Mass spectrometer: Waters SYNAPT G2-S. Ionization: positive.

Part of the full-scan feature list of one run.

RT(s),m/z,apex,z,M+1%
834,626.386,8.4e2,-,-
834,589.494,8.0e2,-,-
834,628.593,7.0e2,-,-
835,789.569,1.2e3,-,-
836,642.567,1.6e3,-,-
836,580.541,8.9e2,-,-
836,313.280,8.8e2,-,-
836,570.468,7.5e2,-,-
836,907.544,6.7e2,-,-
836,908.558,6.5e2,-,-
836,909.737,6.4e2,-,-
839,551.515,3.0e3,-,-
839,665.423,8.8e2,-,-
839,963.812,6.6e2,-,-
839,794.692,5.7e2,-,-
841,607.367,2.6e3,1,26
841,629.349,2.3e3,1,40
841,270.285,1.7e3,-,-
841,810.543,1.0e3,-,-
841,850.580,7.5e2,-,-
843,838.575,2.8e3,-,-
843,934.652,1.1e3,1,31
843,945.645,9.9e2,-,-
843,923.581,9.3e2,-,-
843,927.734,8.9e2,1,54
843,929.557,8.8e2,-,-
843,792.687,8.5e2,1,60
843,628.518,6.8e2,-,-
843,628.585,6.8e2,-,-
843,599.516,6.4e2,1,63
845,889.600,1.5e3,-,-
845,907.553,9.8e2,-,-
847,615.547,8.1e2,1,51
847,764.657,7.5e2,-,-
848,909.566,5.7e4,-,-
848,654.567,3.4e3,-,-
848,932.640,2.3e3,1,59
848,808.605,1.4e3,-,-
848,768.681,6.6e2,-,-
849,788.507,1.7e3,-,-
849,837.564,1.6e3,-,-
849,815.577,1.6e3,-,-
849,935.581,1.2e3,-,-
849,858.543,9.3e2,-,-
849,875.525,8.8e2,-,-
849,576.584,6.0e2,-,-
852,886.569,2.9e3,-,-
852,835.547,2.7e3,-,-
852,933.562,1.1e3,-,-
852,615.512,1.1e3,-,-
852,771.625,8.9e2,-,-
852,797.542,8.1e2,-,-
852,591.511,7.7e2,-,-
852,124.968,6.6e2,-,-
852,738.639,6.5e2,-,-
854,552.519,1.0e3,-,-
854,935.593,8.8e2,1,78
854,850.519,1.4e3,-,-
854,794.618,1.2e3,1,61
854,655.573,1.1e3,-,-
854,945.807,5.7e2,-,-
855,629.560,9.8e4,1,31
855,577.532,5.4e4,1,36
855,603.548,4.3e4,1,42
855,910.569,2.7e4,1,70
855,925.539,1.3e4,1,48
855,771.531,8.7e3,1,42
855,653.563,7.1e3,-,-
855,885.565,5.8e3,-,-
855,834.543,4.8e3,-,-
855,641.564,3.3e3,-,-
855,766.671,3.2e3,1,49
855,859.548,3.2e3,1,64
855,931.547,2.5e3,-,-
855,889.589,1.4e3,-,-
855,628.516,1.1e3,1,46
855,583.337,1.1e3,-,-
855,494.403,9.0e2,-,-
855,934.662,8.7e2,-,-
855,929.753,7.6e2,-,-
855,505.400,7.1e2,-,-
855,870.580,6.7e2,-,-
855,604.614,6.4e2,-,-
857,901.539,1.5e3,1,49
857,794.606,1.4e3,-,-
857,369.360,9.6e2,-,-
857,911.748,8.4e2,-,-
857,929.544,5.8e2,-,-
857,665.569,5.8e2,-,-
858,787.505,3.2e3,-,-
858,605.492,8.1e2,-,-
858,789.514,8.1e2,-,-
858,797.551,7.2e2,-,-
858,869.565,5.9e2,-,-
859,928.546,9.6e2,-,-
859,794.704,6.6e2,-,-
859,963.821,6.1e2,1,84
859,934.653,6.0e2,1,59
861,760.591,6.0e2,-,-
861,773.537,9.6e2,-,-
861,861.556,7.9e2,1,44
861,934.568,6.6e2,-,-
861,608.369,6.6e2,-,-
861,885.731,6.3e2,1,52
861,745.514,5.9e2,-,-
862,932.554,1.3e3,-,-
862,947.520,8.7e2,-,-
862,850.524,9.2e2,-,-
862,749.526,6.2e2,-,-
862,631.504,6.0e2,-,-
862,925.733,5.8e2,-,-
863,625.381,1.1e3,-,-
867,688.170,1.4e3,-,-
868,927.742,1.0e3,-,-
868,669.551,6.5e2,-,-
868,667.541,1.9e3,-,-
868,929.757,8.6e2,-,-
868,365.286,8.6e2,-,-
868,838.565,7.0e2,-,-
869,683.516,1.5e3,1,43
869,684.515,9.6e2,-,-
871,187.148,1.0e3,-,-
871,668.542,8.1e2,-,-
871,518.209,7.8e2,-,-
871,140.005,6.4e2,-,-
871,98.978,3.7e3,-,-
871,365.114,6.5e2,-,-
871,927.747,5.7e2,-,-
872,1034.405,2.6e3,1,43
872,517.706,1.7e3,-,-
872,339.236,7.1e2,-,-
872,403.547,8.9e2,-,-
873,1020.389,1.6e3,-,-
873,806.087,6.6e2,-,-
873,418.587,6.5e2,-,-
875,768.139,2.8e4,1,25
875,384.573,4.1e3,-,-
875,508.013,1.8e3,-,-
875,1078.357,1.1e3,-,-
875,308.098,8.5e2,-,-
875,790.121,6.1e3,1,36
875,428.046,5.0e3,-,-
875,261.133,2.1e3,-,-
875,812.102,1.7e3,1,37
875,159.063,1.6e3,-,-
875,836.166,2.1e3,1,39
875,1061.552,8.6e2,-,-
875,512.208,7.7e2,-,-
877,759.246,4.1e3,1,39
877,1138.371,2.1e3,-,-
878,380.127,3.0e3,-,-
878,366.147,2.2e3,-,-
878,204.091,1.7e3,-,-
880,1155.190,1.3e3,-,-
